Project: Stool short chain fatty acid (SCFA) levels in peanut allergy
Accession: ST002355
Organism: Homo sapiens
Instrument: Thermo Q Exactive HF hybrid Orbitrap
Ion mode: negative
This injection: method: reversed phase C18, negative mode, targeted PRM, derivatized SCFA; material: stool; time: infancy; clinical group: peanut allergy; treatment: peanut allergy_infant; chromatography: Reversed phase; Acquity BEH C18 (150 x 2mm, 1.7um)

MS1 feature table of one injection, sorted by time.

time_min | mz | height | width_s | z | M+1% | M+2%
5.85 | 283.947 | 5.5e3 | 5 | - | - | -
5.85 | 222.906 | 1.2e4 | 21 | - | - | -
5.85 | 171.027 | 1.1e4 | 66 | - | - | -
5.85 | 309.857 | 7.5e3 | 61 | - | - | -
5.85 | 273.098 | 6.7e3 | 5 | - | - | -
5.86 | 339.908 | 1.1e4 | 16 | - | - | -
5.86 | 215.092 | 9.1e3 | 64 | - | - | -
5.86 | 187.888 | 8.4e3 | 34 | - | - | -
5.86 | 163.039 | 6.9e3 | 28 | - | - | -
5.86 | 237.924 | 6.5e3 | 11 | - | - | -
5.86 | 314.874 | 6.5e3 | 2 | - | - | -
5.86 | 220.913 | 1.6e4 | 65 | - | - | -
5.86 | 436.877 | 1.5e4 | 65 | - | - | -
5.86 | 256.895 | 8.0e3 | 28 | - | - | -
5.86 | 352.873 | 7.4e3 | 40 | - | - | -
5.86 | 179.980 | 7.3e3 | 2 | - | - | -
5.86 | 244.985 | 6.4e3 | 2 | - | - | -
5.86 | 207.984 | 6.1e3 | 2 | - | - | -
5.86 | 172.867 | 5.5e3 | 2 | - | - | -
5.87 | 236.104 | 7.4e3 | 8 | - | - | -
5.87 | 171.019 | 6.3e3 | 2 | - | - | -
5.87 | 267.848 | 1.2e4 | 63 | - | - | -
5.87 | 160.914 | 9.7e3 | 4 | - | - | -
5.87 | 180.929 | 9.4e3 | 7 | - | - | -
5.87 | 156.066 | 8.7e3 | 14 | - | - | -
5.87 | 326.100 | 8.6e3 | 2 | - | - | -
5.87 | 179.902 | 6.9e3 | 28 | - | - | -
5.87 | 195.967 | 6.3e3 | 1 | - | - | -
5.88 | 279.110 | 1.3e4 | 3 | - | - | -
5.88 | 282.954 | 8.8e3 | 40 | - | - | -
5.88 | 255.033 | 6.2e3 | 4 | - | - | -
5.88 | 262.912 | 2.6e4 | 68 | - | - | -
5.88 | 160.841 | 1.4e4 | 24 | - | - | -
5.88 | 243.956 | 8.1e3 | 41 | - | - | -
5.89 | 265.911 | 2.1e4 | 64 | - | - | -
5.89 | 315.864 | 1.1e4 | 24 | - | - | -
5.89 | 294.985 | 9.9e3 | 64 | - | - | -
5.89 | 273.923 | 8.5e3 | 26 | - | - | -
5.89 | 244.897 | 6.6e3 | 5 | - | - | -
5.89 | 341.906 | 6.3e3 | 5 | - | - | -
5.89 | 266.910 | 6.0e3 | 2 | - | - | -
5.89 | 207.877 | 5.8e3 | 4 | - | - | -
5.89 | 288.915 | 5.7e3 | 4 | - | - | -
5.89 | 174.914 | 1.5e4 | 5 | - | - | -
5.89 | 235.861 | 1.1e4 | 5 | - | - | -
5.89 | 356.831 | 8.4e3 | 48 | - | - | -
5.89 | 224.883 | 7.1e3 | 62 | - | - | -
5.89 | 256.921 | 5.7e3 | 2 | - | - | -
5.89 | 222.915 | 2.4e4 | 86 | - | - | -
5.89 | 217.108 | 8.8e3 | 41 | - | - | -
5.89 | 311.169 | 6.0e3 | 4 | - | - | -
5.89 | 197.807 | 5.9e3 | 8 | - | - | -
5.90 | 368.085 | 1.4e4 | 3 | - | - | -
5.91 | 305.089 | 3.1e4 | 3 | 1 | 17 | -
5.91 | 341.066 | 1.1e4 | 3 | - | - | -
5.91 | 433.837 | 6.1e3 | 2 | - | - | -
5.91 | 383.852 | 5.6e3 | 2 | - | - | -
5.91 | 242.875 | 5.6e3 | 2 | - | - | -
5.91 | 160.913 | 7.8e3 | 8 | - | - | -
5.92 | 252.099 | 1.6e4 | 4 | - | - | -
5.92 | 462.879 | 7.4e3 | 8 | - | - | -
5.92 | 216.013 | 7.3e3 | 4 | - | - | -
5.93 | 305.918 | 9.6e3 | 22 | - | - | -
5.93 | 186.939 | 6.4e3 | 38 | - | - | -
5.93 | 157.872 | 5.9e3 | 5 | - | - | -
5.93 | 268.921 | 5.5e3 | 3 | - | - | -
5.93 | 196.921 | 7.6e3 | 63 | - | - | -
5.93 | 387.876 | 6.0e3 | 8 | - | - | -
5.94 | 350.859 | 5.8e3 | 5 | - | - | -
5.94 | 277.877 | 1.4e4 | 67 | - | - | -
5.94 | 463.195 | 8.3e3 | 3 | - | - | -
5.94 | 169.050 | 8.2e3 | 65 | - | - | -
5.94 | 171.019 | 6.3e3 | 4 | - | - | -
5.94 | 377.858 | 6.3e3 | 5 | - | - | -
5.94 | 207.051 | 6.1e3 | 6 | - | - | -
5.95 | 248.031 | 1.0e4 | 6 | - | - | -
5.95 | 209.833 | 1.9e4 | 41 | - | - | -
5.95 | 199.921 | 1.2e4 | 32 | - | - | -
5.95 | 180.929 | 8.6e3 | 6 | - | - | -
5.95 | 180.812 | 7.4e3 | 25 | - | - | -
5.95 | 411.894 | 7.4e3 | 64 | - | - | -
5.95 | 433.837 | 5.7e3 | 6 | - | - | -
5.95 | 175.060 | 5.5e3 | 3 | - | - | -
5.96 | 255.822 | 1.2e4 | 28 | - | - | -
5.96 | 170.832 | 1.0e4 | 25 | - | - | -
5.96 | 169.833 | 1.8e4 | 26 | - | - | -
5.96 | 168.919 | 5.8e3 | 11 | - | - | -
5.96 | 272.890 | 5.7e3 | 2 | - | - | -
5.97 | 154.990 | 1.4e4 | 65 | - | - | -
5.97 | 162.838 | 1.0e4 | 31 | - | - | -
5.97 | 323.901 | 9.3e3 | 25 | - | - | -
5.97 | 171.831 | 7.5e3 | 8 | - | - | -
5.97 | 222.911 | 7.4e3 | 25 | - | - | -
5.98 | 174.914 | 1.5e4 | 4 | - | - | -
5.98 | 257.819 | 1.1e4 | 62 | - | - | -
5.98 | 235.861 | 1.0e4 | 4 | - | - | -
5.98 | 341.089 | 1.1e4 | 3 | - | - | -
5.98 | 189.132 | 2.1e4 | 3 | - | - | -
5.98 | 277.094 | 1.0e4 | 3 | - | - | -
5.98 | 340.090 | 8.8e3 | 3 | - | - | -
5.98 | 159.964 | 8.7e3 | 23 | - | - | -
5.98 | 389.892 | 6.7e3 | 48 | - | - | -
5.99 | 200.997 | 1.7e4 | 3 | - | - | -
5.99 | 247.138 | 9.4e3 | 3 | - | - | -
5.99 | 323.100 | 8.6e3 | 2 | - | - | -
5.99 | 189.870 | 6.4e3 | 26 | - | - | -
5.99 | 176.900 | 5.5e3 | 3 | - | - | -
6.00 | 187.873 | 9.8e3 | 64 | - | - | -
6.00 | 225.915 | 9.3e3 | 64 | - | - | -
6.00 | 267.909 | 9.1e3 | 61 | - | - | -
6.00 | 344.110 | 5.7e3 | 2 | - | - | -
6.00 | 201.076 | 7.8e3 | 55 | - | - | -
6.00 | 171.831 | 6.8e3 | 4 | - | - | -
6.01 | 329.102 | 2.4e4 | 3 | - | - | -
6.01 | 331.099 | 7.6e3 | 3 | - | - | -
6.01 | 361.113 | 6.4e3 | 2 | - | - | -
6.02 | 350.859 | 6.2e3 | 6 | - | - | -
6.02 | 387.876 | 5.8e3 | 5 | - | - | -
6.03 | 174.996 | 1.6e4 | 4 | - | - | -
6.03 | 190.014 | 8.8e3 | 3 | - | - | -
6.03 | 225.002 | 5.8e3 | 3 | - | - | -
6.03 | 384.894 | 5.6e3 | 5 | - | - | -
6.03 | 207.984 | 5.4e3 | 3 | - | - | -
6.03 | 423.127 | 1.1e4 | 3 | - | - | -
6.03 | 235.991 | 9.7e3 | 6 | - | - | -
6.03 | 250.916 | 6.1e3 | 9 | - | - | -
6.03 | 428.119 | 2.2e4 | 3 | - | - | -
6.03 | 396.108 | 1.1e4 | 2 | - | - | -
6.03 | 264.929 | 6.9e3 | 22 | - | - | -
6.03 | 273.098 | 5.7e3 | 17 | - | - | -
6.04 | 219.923 | 1.2e4 | 3 | - | - | -
6.04 | 291.865 | 8.5e3 | 41 | - | - | -
6.04 | 168.948 | 8.0e3 | 1 | - | - | -
6.04 | 221.921 | 7.9e3 | 2 | - | - | -
6.04 | 265.851 | 1.6e4 | 64 | - | - | -
6.04 | 160.914 | 9.4e3 | 6 | - | - | -
6.04 | 367.101 | 6.7e3 | 3 | - | - | -
6.04 | 207.051 | 5.4e3 | 12 | - | - | -
6.05 | 493.269 | 8.8e3 | 2 | - | - | -
6.05 | 406.137 | 9.7e3 | 3 | - | - | -
6.05 | 180.929 | 9.1e3 | 9 | - | - | -
6.05 | 287.906 | 8.0e3 | 63 | - | - | -
6.05 | 417.925 | 5.7e3 | 18 | - | - | -
6.05 | 424.819 | 5.6e3 | 19 | - | - | -
6.06 | 265.131 | 1.4e4 | 2 | - | - | -
6.06 | 219.862 | 6.4e3 | 27 | - | - | -
6.06 | 189.132 | 8.0e3 | 4 | - | - | -
6.06 | 241.108 | 5.7e3 | 2 | - | - | -
6.06 | 243.087 | 6.9e3 | 48 | - | - | -
6.06 | 268.921 | 5.8e3 | 4 | - | - | -
6.06 | 469.913 | 5.6e3 | 10 | - | - | -
6.06 | 388.874 | 5.5e3 | 8 | - | - | -
6.06 | 286.912 | 5.5e3 | 10 | - | - | -
6.07 | 244.960 | 1.2e4 | 36 | - | - | -
6.07 | 343.867 | 1.7e4 | 136 | - | - | -
6.08 | 309.880 | 2.2e4 | 65 | - | - | -
6.08 | 337.116 | 1.2e4 | 3 | - | - | -
6.08 | 191.931 | 7.9e3 | 12 | - | - | -
6.08 | 202.918 | 6.2e3 | 8 | - | - | -
6.08 | 293.885 | 1.7e4 | 67 | - | - | -
6.08 | 239.129 | 7.1e3 | 16 | - | - | -
6.08 | 255.033 | 6.9e3 | 56 | - | - | -
6.09 | 180.912 | 7.1e3 | 29 | - | - | -
6.09 | 253.176 | 7.0e3 | 1 | - | - | -
6.09 | 201.113 | 5.9e3 | 21 | - | - | -
6.09 | 186.113 | 8.4e3 | 20 | - | - | -
6.09 | 168.948 | 7.1e3 | 4 | - | - | -
6.09 | 168.835 | 6.2e3 | 24 | - | - | -
6.10 | 240.994 | 8.5e3 | 3 | - | - | -
6.10 | 165.930 | 6.0e3 | 6 | - | - | -
6.10 | 314.082 | 1.1e4 | 3 | - | - | -
6.11 | 279.955 | 1.2e4 | 65 | - | - | -
6.11 | 171.831 | 7.6e3 | 3 | - | - | -
6.11 | 347.137 | 6.7e3 | 2 | - | - | -
6.11 | 168.919 | 6.4e3 | 25 | - | - | -
6.12 | 284.141 | 2.1e4 | 3 | - | - | -
6.12 | 334.066 | 1.3e4 | 3 | - | - | -
6.12 | 168.948 | 6.7e3 | 2 | - | - | -
6.12 | 295.882 | 6.3e3 | 19 | - | - | -
6.12 | 219.845 | 5.7e3 | 6 | - | - | -
6.12 | 261.134 | 1.3e4 | 11 | - | - | -
6.12 | 153.996 | 1.0e4 | 3 | - | - | -
6.12 | 160.914 | 8.0e3 | 4 | - | - | -
6.12 | 220.924 | 5.9e3 | 9 | - | - | -
6.12 | 375.844 | 5.5e3 | 6 | - | - | -
6.13 | 174.914 | 1.6e4 | 3 | - | - | -
6.13 | 194.946 | 1.2e4 | 9 | - | - | -
6.13 | 235.861 | 1.0e4 | 9 | - | - | -
6.13 | 263.150 | 9.5e3 | 39 | - | - | -
6.13 | 438.874 | 8.3e3 | 22 | - | - | -
6.13 | 207.877 | 5.5e3 | 7 | - | - | -
6.13 | 190.014 | 8.4e3 | 3 | - | - | -
6.13 | 368.074 | 2.7e4 | 3 | - | - | -
6.13 | 171.831 | 8.0e3 | 2 | - | - | -
6.13 | 236.936 | 6.8e3 | 15 | - | - | -
6.13 | 237.956 | 5.4e3 | 9 | - | - | -
6.14 | 384.894 | 6.6e3 | 8 | - | - | -
6.14 | 462.879 | 5.7e3 | 21 | - | - | -
6.14 | 153.932 | 5.6e3 | 11 | - | - | -
6.14 | 295.905 | 5.6e3 | 10 | - | - | -
6.14 | 204.966 | 7.2e3 | 59 | - | - | -
6.15 | 389.124 | 2.5e4 | 3 | - | - | -
6.15 | 416.143 | 1.8e4 | 3 | - | - | -
6.15 | 421.135 | 1.7e4 | 3 | - | - | -
6.15 | 279.110 | 1.0e4 | 3 | - | - | -
6.15 | 235.990 | 9.7e3 | 7 | - | - | -
6.15 | 158.892 | 5.9e3 | 4 | - | - | -
6.15 | 391.121 | 1.0e4 | 3 | - | - | -
6.15 | 160.914 | 8.4e3 | 3 | - | - | -
6.16 | 174.996 | 1.5e4 | 7 | - | - | -
6.16 | 239.092 | 5.7e3 | 6 | - | - | -
6.16 | 165.055 | 8.7e3 | 46 | - | - | -
6.16 | 171.831 | 6.8e3 | 3 | - | - | -
6.16 | 314.874 | 6.4e3 | 8 | - | - | -
6.16 | 199.002 | 5.4e3 | 6 | - | - | -
6.17 | 180.929 | 8.9e3 | 6 | - | - | -
6.17 | 160.914 | 8.2e3 | 2 | - | - | -
6.17 | 191.931 | 7.5e3 | 6 | - | - | -
6.17 | 181.931 | 7.5e3 | 30 | - | - | -
6.17 | 187.061 | 6.6e3 | 17 | - | - | -
6.17 | 314.924 | 5.8e3 | 9 | - | - | -
6.18 | 202.960 | 5.9e3 | 11 | - | - | -
6.19 | 334.081 | 1.6e4 | 3 | - | - | -
6.19 | 361.101 | 1.1e4 | 2 | - | - | -
6.20 | 206.057 | 2.2e4 | 3 | - | - | -
6.20 | 239.054 | 1.4e4 | 25 | - | - | -
6.20 | 298.105 | 1.3e4 | 3 | - | - | -
6.20 | 412.098 | 1.2e4 | 2 | - | - | -
6.20 | 174.998 | 1.3e4 | 3 | - | - | -
6.20 | 218.970 | 1.2e4 | 65 | - | - | -
6.20 | 406.137 | 1.1e4 | 3 | - | - | -
6.20 | 235.992 | 8.4e3 | 2 | - | - | -
6.20 | 168.948 | 7.9e3 | 3 | - | - | -
6.20 | 181.017 | 7.2e3 | 2 | - | - | -
6.20 | 389.102 | 6.6e3 | 1 | - | - | -
6.20 | 430.861 | 6.2e3 | 8 | - | - | -
6.21 | 423.008 | 8.8e3 | 2 | - | - | -
6.21 | 160.914 | 8.6e3 | 1 | - | - | -
6.21 | 174.914 | 1.5e4 | 6 | - | - | -
6.21 | 241.102 | 1.3e4 | 2 | - | - | -
6.21 | 235.861 | 9.6e3 | 6 | - | - | -
6.21 | 406.092 | 6.5e3 | 2 | - | - | -
6.21 | 207.877 | 5.8e3 | 5 | - | - | -
6.21 | 341.906 | 5.4e3 | 2 | - | - | -
6.22 | 265.890 | 2.0e4 | 64 | - | - | -
6.22 | 301.079 | 9.8e3 | 3 | - | - | -
6.23 | 200.129 | 8.9e3 | 23 | - | - | -
6.24 | 164.895 | 7.1e3 | 39 | - | - | -
6.24 | 171.831 | 6.5e3 | 7 | - | - | -
6.24 | 168.948 | 7.9e3 | 2 | - | - | -
6.25 | 279.074 | 7.1e3 | 2 | - | - | -
6.25 | 204.892 | 6.6e3 | 7 | - | - | -
6.25 | 171.019 | 5.8e3 | 3 | - | - | -
6.25 | 174.996 | 1.5e4 | 8 | - | - | -
6.25 | 195.967 | 6.7e3 | 4 | - | - | -
6.25 | 191.929 | 6.6e3 | 11 | - | - | -
6.25 | 153.932 | 5.9e3 | 4 | - | - | -
6.26 | 320.064 | 2.6e4 | 3 | - | - | -
6.26 | 325.056 | 1.1e4 | 3 | - | - | -
6.26 | 235.990 | 9.7e3 | 10 | - | - | -
6.26 | 390.902 | 7.0e3 | 19 | - | - | -
6.26 | 226.900 | 6.4e3 | 8 | - | - | -
6.26 | 184.889 | 6.1e3 | 25 | - | - | -
6.26 | 271.065 | 6.0e3 | 2 | - | - | -
6.26 | 463.896 | 5.5e3 | 16 | - | - | -
6.26 | 180.929 | 8.1e3 | 5 | - | - | -
6.26 | 488.829 | 7.3e3 | 7 | - | - | -
6.26 | 159.964 | 5.6e3 | 27 | - | - | -
6.26 | 354.967 | 5.5e3 | 1 | - | - | -
6.27 | 357.954 | 9.4e3 | 3 | - | - | -
6.27 | 411.855 | 6.4e3 | 30 | - | - | -
6.27 | 165.930 | 5.7e3 | 3 | - | - | -
6.27 | 390.875 | 5.6e3 | 3 | - | - | -
6.27 | 159.886 | 5.5e3 | 3 | - | - | -
6.27 | 298.887 | 9.1e3 | 64 | - | - | -
6.27 | 323.100 | 7.8e3 | 2 | - | - | -
6.27 | 245.160 | 6.2e3 | 4 | - | - | -
6.28 | 160.914 | 9.0e3 | 5 | - | - | -
6.28 | 168.948 | 7.6e3 | 8 | - | - | -
6.28 | 469.913 | 5.9e3 | 4 | - | - | -
6.29 | 299.055 | 1.1e4 | 3 | - | - | -
6.29 | 326.074 | 9.6e3 | 2 | - | - | -
6.29 | 187.061 | 6.0e3 | 4 | - | - | -
6.29 | 309.084 | 2.7e4 | 3 | - | - | -
6.29 | 245.103 | 1.1e4 | 47 | - | - | -
6.30 | 174.001 | 9.9e3 | 64 | - | - | -
6.30 | 301.935 | 5.8e3 | 13 | - | - | -
6.30 | 345.864 | 5.5e3 | 6 | - | - | -
6.30 | 239.129 | 5.9e3 | 23 | - | - | -
6.31 | 336.168 | 1.1e4 | 2 | - | - | -
6.31 | 200.919 | 8.8e3 | 10 | - | - | -
6.31 | 411.990 | 7.8e3 | 2 | - | - | -
6.31 | 364.878 | 6.1e3 | 6 | - | - | -
6.31 | 345.902 | 5.8e3 | 10 | - | - | -
6.31 | 376.092 | 2.3e4 | 3 | - | - | -
6.31 | 376.082 | 1.2e4 | 2 | - | - | -
6.31 | 180.812 | 7.8e3 | 12 | - | - | -
6.31 | 491.025 | 7.8e3 | 3 | - | - | -
6.31 | 402.980 | 7.0e3 | 2 | - | - | -
6.31 | 207.051 | 5.8e3 | 7 | - | - | -
6.31 | 322.152 | 5.8e3 | 2 | - | - | -
6.32 | 376.014 | 2.8e4 | 3 | - | - | -
6.32 | 264.063 | 2.3e4 | 3 | - | - | -
6.32 | 197.923 | 2.2e4 | 135 | - | - | -
6.32 | 378.012 | 2.0e4 | 2 | - | - | -
6.32 | 291.110 | 1.6e4 | 3 | - | - | -
6.32 | 166.926 | 1.2e4 | 30 | - | - | -
6.32 | 414.090 | 9.8e3 | 1 | - | - | -
6.32 | 379.001 | 9.4e3 | 3 | - | - | -
6.32 | 413.988 | 9.4e3 | 2 | - | - | -
6.32 | 396.051 | 8.4e3 | 1 | - | - | -
6.32 | 254.906 | 7.8e3 | 38 | - | - | -
6.32 | 241.069 | 7.6e3 | 42 | - | - | -
6.32 | 469.043 | 7.2e3 | 2 | - | - | -
6.32 | 182.921 | 7.1e3 | 31 | - | - | -
6.32 | 200.129 | 6.9e3 | 13 | - | - | -
6.32 | 382.079 | 6.9e3 | 3 | - | - | -
6.32 | 297.092 | 6.6e3 | 3 | - | - | -
6.32 | 242.875 | 6.6e3 | 1 | - | - | -
6.32 | 174.085 | 5.9e3 | 4 | - | - | -
6.32 | 286.912 | 5.4e3 | 3 | - | - | -
6.32 | 236.936 | 6.0e3 | 7 | - | - | -
6.32 | 312.936 | 5.5e3 | 3 | - | - | -
6.33 | 259.909 | 5.7e3 | 12 | - | - | -
6.33 | 364.077 | 5.4e3 | 2 | - | - | -
6.33 | 284.141 | 2.5e4 | 3 | - | - | -
6.33 | 231.124 | 7.4e3 | 23 | - | - | -
6.33 | 287.079 | 1.5e4 | 3 | - | - | -
6.33 | 231.863 | 6.0e3 | 3 | - | - | -
6.33 | 158.892 | 5.8e3 | 2 | - | - | -
6.34 | 189.870 | 6.6e3 | 11 | - | - | -
6.34 | 369.861 | 6.6e3 | 10 | - | - | -
6.34 | 156.066 | 6.1e3 | 6 | - | - | -
6.34 | 165.930 | 5.8e3 | 3 | - | - | -
6.34 | 325.907 | 7.8e3 | 40 | - | - | -
6.34 | 197.807 | 5.7e3 | 8 | - | - | -
6.35 | 342.106 | 1.2e4 | 4 | - | - | -
6.35 | 190.014 | 1.1e4 | 3 | - | - | -
6.35 | 180.929 | 8.5e3 | 6 | - | - | -
6.35 | 299.096 | 5.9e3 | 1 | - | - | -
6.35 | 314.924 | 5.5e3 | 4 | - | - | -
6.35 | 315.087 | 6.9e3 | 3 | - | - | -
6.36 | 322.141 | 9.6e3 | 2 | - | - | -
6.36 | 207.012 | 5.4e3 | 5 | - | - | -
6.36 | 151.039 | 1.0e4 | 64 | - | - | -
6.36 | 160.914 | 8.1e3 | 6 | - | - | -
6.36 | 187.061 | 6.2e3 | 9 | - | - | -
6.37 | 171.831 | 6.5e3 | 3 | - | - | -
6.37 | 273.924 | 5.9e3 | 5 | - | - | -
6.37 | 244.897 | 5.5e3 | 25 | - | - | -
6.37 | 236.104 | 5.5e3 | 7 | - | - | -
6.37 | 256.895 | 6.6e3 | 10 | - | - | -
6.37 | 174.914 | 1.5e4 | 5 | - | - | -
6.37 | 219.862 | 6.4e3 | 31 | - | - | -
6.38 | 235.861 | 9.6e3 | 10 | - | - | -
6.38 | 157.086 | 8.0e3 | 62 | - | - | -
6.38 | 305.089 | 6.8e3 | 2 | - | - | -
6.38 | 153.932 | 5.9e3 | 8 | - | - | -
6.38 | 204.892 | 5.5e3 | 2 | - | - | -
6.39 | 167.836 | 2.3e4 | 36 | - | - | -
6.39 | 400.111 | 2.1e4 | 3 | - | - | -
6.39 | 373.092 | 1.3e4 | 3 | - | - | -
6.39 | 202.918 | 5.6e3 | 11 | - | - | -
6.40 | 278.078 | 1.1e4 | 3 | - | - | -
6.41 | 235.991 | 1.0e4 | 8 | - | - | -
6.41 | 264.929 | 6.1e3 | 12 | - | - | -
6.41 | 158.892 | 6.0e3 | 6 | - | - | -
6.41 | 266.078 | 3.0e4 | 3 | - | - | -
6.41 | 160.914 | 7.8e3 | 2 | - | - | -
6.41 | 174.997 | 1.5e4 | 5 | - | - | -
6.41 | 211.097 | 1.4e4 | 67 | - | - | -
6.41 | 384.885 | 6.9e3 | 38 | - | - | -
6.41 | 417.925 | 5.9e3 | 28 | - | - | -
6.41 | 271.065 | 5.5e3 | 10 | - | - | -
6.42 | 282.937 | 8.7e3 | 62 | - | - | -
6.42 | 247.138 | 6.6e3 | 2 | - | - | -
6.42 | 241.108 | 5.7e3 | 10 | - | - | -
6.42 | 387.876 | 6.8e3 | 7 | - | - | -
6.42 | 314.874 | 6.2e3 | 3 | - | - | -
6.42 | 202.960 | 6.0e3 | 18 | - | - | -
6.42 | 299.114 | 6.0e3 | 12 | - | - | -
6.43 | 160.914 | 8.0e3 | 2 | - | - | -
6.44 | 168.835 | 5.5e3 | 8 | - | - | -
6.44 | 162.912 | 6.8e3 | 48 | - | - | -
6.44 | 301.935 | 6.5e3 | 3 | - | - | -
6.44 | 227.053 | 5.9e3 | 3 | - | - | -
6.45 | 171.831 | 7.8e3 | 5 | - | - | -
6.45 | 168.948 | 5.9e3 | 2 | - | - | -
6.45 | 156.066 | 5.7e3 | 2 | - | - | -
6.46 | 298.105 | 6.6e3 | 2 | - | - | -
6.47 | 172.069 | 7.7e3 | 35 | - | - | -
6.47 | 285.080 | 2.8e4 | 20 | - | - | -
6.47 | 222.911 | 6.8e3 | 33 | - | - | -
6.47 | 295.905 | 5.6e3 | 20 | - | - | -
6.47 | 174.915 | 1.5e4 | 4 | - | - | -
6.47 | 390.902 | 6.7e3 | 23 | - | - | -
6.47 | 184.889 | 5.8e3 | 14 | - | - | -
6.48 | 182.921 | 7.7e3 | 31 | - | - | -
6.48 | 257.103 | 2.0e4 | 28 | - | - | -
6.48 | 180.930 | 9.0e3 | 9 | - | - | -
